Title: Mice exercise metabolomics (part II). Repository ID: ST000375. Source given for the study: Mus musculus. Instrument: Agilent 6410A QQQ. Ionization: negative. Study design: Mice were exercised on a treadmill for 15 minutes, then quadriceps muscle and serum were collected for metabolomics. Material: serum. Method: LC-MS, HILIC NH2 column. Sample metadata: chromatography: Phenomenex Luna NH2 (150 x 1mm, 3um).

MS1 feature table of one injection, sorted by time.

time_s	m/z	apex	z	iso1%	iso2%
1386	193.059	1.2e3	-	-	-
1386	439.886	7.4e2	-	-	-
1387	195.818	1.2e3	-	-	-
1387	534.815	1.0e3	-	-	-
1388	325.022	1.0e3	-	-	-
1388	475.844	8.3e2	-	-	-
1389	366.892	1.7e3	1	19	-
1389	214.917	1.6e3	-	-	-
1389	194.909	1.2e3	-	-	-
1389	248.974	1.1e3	-	-	-
1389	198.958	9.8e2	-	-	-
1390	196.909	1.4e3	-	-	-
1390	283.271	1.4e3	-	-	-
1390	395.873	1.2e3	-	-	-
1390	211.939	9.1e2	-	-	-
1390	500.841	7.7e2	-	-	-
1390	350.863	7.4e2	-	-	-
1393	249.046	1.9e3	-	-	-
1393	259.928	1.9e3	-	-	-
1393	162.845	1.2e3	-	-	-
1393	219.852	1.1e3	-	-	-
1393	256.241	7.8e2	-	-	-
1394	156.950	1.3e3	-	-	-
1394	274.888	1.1e3	-	-	-
1394	398.866	1.1e3	-	-	-
1394	442.874	1.0e3	-	-	-
1395	260.923	1.4e3	-	-	-
1395	177.043	9.5e2	-	-	-
1395	456.828	8.3e2	-	-	-
1395	171.144	7.7e2	-	-	-
1396	397.869	1.3e3	-	-	-
1396	329.927	1.2e3	-	-	-
1396	365.896	7.8e2	-	-	-
1397	261.061	2.0e3	-	-	-
1397	293.895	9.7e2	-	-	-
1398	160.846	1.4e3	-	-	-
1399	209.075	9.8e2	-	-	-
1399	290.910	9.2e2	-	-	-
1399	352.859	8.2e2	-	-	-
1400	249.042	2.1e3	-	-	-
1400	174.066	8.9e2	-	-	-
1401	176.048	1.9e3	-	-	-
1401	338.899	1.6e3	-	-	-
1401	157.127	1.5e3	-	-	-
1401	248.978	9.7e2	-	-	-
1401	186.977	9.0e2	-	-	-
1401	199.811	8.7e2	-	-	-
1401	194.940	8.0e2	-	-	-
1402	260.927	1.3e3	-	-	-
1402	157.129	1.3e3	-	-	-
1402	198.961	1.1e3	-	-	-
1403	193.063	1.0e3	-	-	-
1403	186.982	9.9e2	-	-	-
1404	332.919	2.0e3	-	-	-
1404	276.937	1.6e3	-	-	-
1404	370.870	8.3e2	-	-	-
1404	230.922	8.1e2	-	-	-
1405	335.905	2.3e3	-	-	-
1405	155.953	1.6e3	-	-	-
1405	294.893	8.5e2	-	-	-
1406	474.847	2.1e3	-	-	-
1406	283.267	1.7e3	-	-	-
1406	285.105	1.5e3	-	-	-
1406	397.867	1.2e3	-	-	-
1406	259.820	7.9e2	-	-	-
1407	257.822	1.2e3	-	-	-
1407	476.844	8.3e2	-	-	-
1408	156.951	1.3e3	-	-	-
1409	283.273	1.6e3	-	-	-
1409	487.290	1.3e3	-	-	-
1409	370.876	1.0e3	-	-	-
1410	503.277	1.1e3	-	-	-
1411	313.911	1.5e3	-	-	-
1412	397.872	1.2e3	-	-	-
1413	257.828	1.3e3	-	-	-
1413	439.879	1.0e3	-	-	-
1415	370.872	9.9e2	-	-	-
1416	116.966	1.2e3	-	-	-
1416	194.942	1.0e3	-	-	-
1417	398.872	8.3e2	-	-	-
1417	503.282	8.0e2	1	46	-
1418	318.890	8.5e2	-	-	-
1419	230.919	9.7e2	-	-	-
1420	195.813	1.2e3	-	-	-
1421	366.889	1.5e3	-	-	-
1422	299.821	9.6e2	-	-	-
1422	268.906	7.7e2	-	-	-
1423	518.854	1.0e3	-	-	-
1423	219.848	9.9e2	-	-	-
1425	440.876	1.8e3	-	-	-
1426	474.846	2.3e3	-	-	-
1427	311.912	1.9e3	-	-	-
1428	967.003	2.3e3	-	-	-
1428	283.271	1.7e3	-	-	-
1428	174.065	8.4e2	-	-	-
1429	255.826	1.3e3	-	-	-
1429	325.023	1.1e3	-	-	-
1429	442.871	9.5e2	-	-	-
1430	194.908	1.0e3	-	-	-
1430	211.935	9.5e2	-	-	-
1430	115.079	7.5e2	-	-	-
1431	209.938	2.3e3	-	-	-
1431	293.893	9.5e2	-	-	-
1431	253.022	8.2e2	-	-	-
1432	259.925	1.9e3	-	-	-
1433	332.919	2.1e3	-	-	-
1433	276.935	1.5e3	-	-	-
1433	318.889	8.7e2	-	-	-
1434	193.059	1.1e3	-	-	-
1434	195.041	9.7e2	-	-	-
1434	503.277	8.6e2	-	-	-
1434	230.918	8.4e2	-	-	-
1435	249.042	2.1e3	-	-	-
1435	219.849	1.1e3	-	-	-
1435	248.050	7.9e2	-	-	-
1436	186.979	9.4e2	-	-	-
1436	290.912	9.2e2	-	-	-
1436	173.082	7.6e2	-	-	-
1437	534.811	1.4e3	-	-	-
1438	705.994	8.7e2	-	-	-
1439	310.906	2.2e3	-	-	-
1439	1033.987	1.3e3	-	-	-
1439	255.829	1.2e3	-	-	-
1439	325.023	1.1e3	-	-	-
1439	331.923	1.1e3	-	-	-
1439	398.865	9.9e2	-	-	-
1439	211.936	8.8e2	-	-	-
1439	294.895	8.7e2	-	-	-
1439	476.843	8.0e2	-	-	-
1439	212.939	7.7e2	-	-	-
1440	249.045	1.9e3	-	-	-
1440	487.288	1.1e3	-	-	-
1440	209.072	1.1e3	-	-	-
1440	477.265	9.0e2	-	-	-
1440	475.844	8.4e2	-	-	-
1440	293.892	8.2e2	-	-	-
1441	285.049	9.4e2	-	-	-
1441	412.829	7.6e2	-	-	-
1442	257.824	1.3e3	-	-	-
1442	289.915	1.0e3	-	-	-
1442	230.923	1.0e3	-	-	-
1442	352.860	9.9e2	-	-	-
1442	191.024	9.6e2	-	-	-
1442	318.894	8.5e2	-	-	-
1443	197.811	1.6e3	-	-	-
1443	274.885	1.3e3	-	-	-
1443	255.825	1.0e3	-	-	-
1444	297.825	1.4e3	-	-	-
1445	248.980	1.2e3	-	-	-
1446	311.916	2.0e3	-	-	-
1446	395.873	1.3e3	-	-	-
1446	327.020	7.7e2	-	-	-
1447	253.019	9.8e2	-	-	-
1447	194.908	8.7e2	-	-	-
1449	162.841	9.4e2	-	-	-
1449	578.821	7.6e2	-	-	-
1450	209.068	9.7e2	-	-	-
1450	294.893	7.9e2	-	-	-
1450	173.080	7.8e2	-	-	-
1451	338.901	1.8e3	-	-	-
1451	195.815	1.3e3	-	-	-
1451	248.048	1.0e3	-	-	-
1451	192.072	8.2e2	-	-	-
1452	248.976	1.3e3	-	-	-
1452	115.081	8.5e2	-	-	-
1452	489.285	8.1e2	-	-	-
1452	275.110	7.6e2	-	-	-
1453	194.911	1.5e3	-	-	-
1453	297.828	1.4e3	-	-	-
1453	160.844	1.3e3	-	-	-
1453	397.868	1.3e3	-	-	-
1454	289.913	1.1e3	-	-	-
1454	487.285	1.0e3	-	-	-
1454	177.048	8.4e2	-	-	-
1454	194.940	8.2e2	-	-	-
1455	255.830	1.0e3	-	-	-
1455	191.022	8.7e2	-	-	-
1455	211.938	8.4e2	-	-	-
1455	134.900	7.7e2	-	-	-
1456	329.926	1.2e3	-	-	-
1457	1040.038	1.2e3	-	-	-
1457	257.825	1.1e3	-	-	-
1458	230.921	1.0e3	-	-	-
1460	272.888	1.6e3	-	-	-
1460	414.878	1.2e3	-	-	-
1460	339.037	9.7e2	-	-	-
1460	293.896	8.7e2	-	-	-
1461	299.821	1.0e3	-	-	-
1461	285.056	9.9e2	-	-	-
1462	260.926	1.2e3	-	-	-
1462	274.885	1.2e3	-	-	-
1462	199.808	8.7e2	-	-	-
1463	370.873	1.1e3	-	-	-
1463	398.865	8.5e2	-	-	-
1464	197.814	1.3e3	-	-	-
1464	253.024	9.9e2	-	-	-
1465	283.266	1.6e3	-	-	-
1465	116.965	9.8e2	-	-	-
1466	155.951	2.1e3	-	-	-
1466	332.922	1.8e3	-	-	-
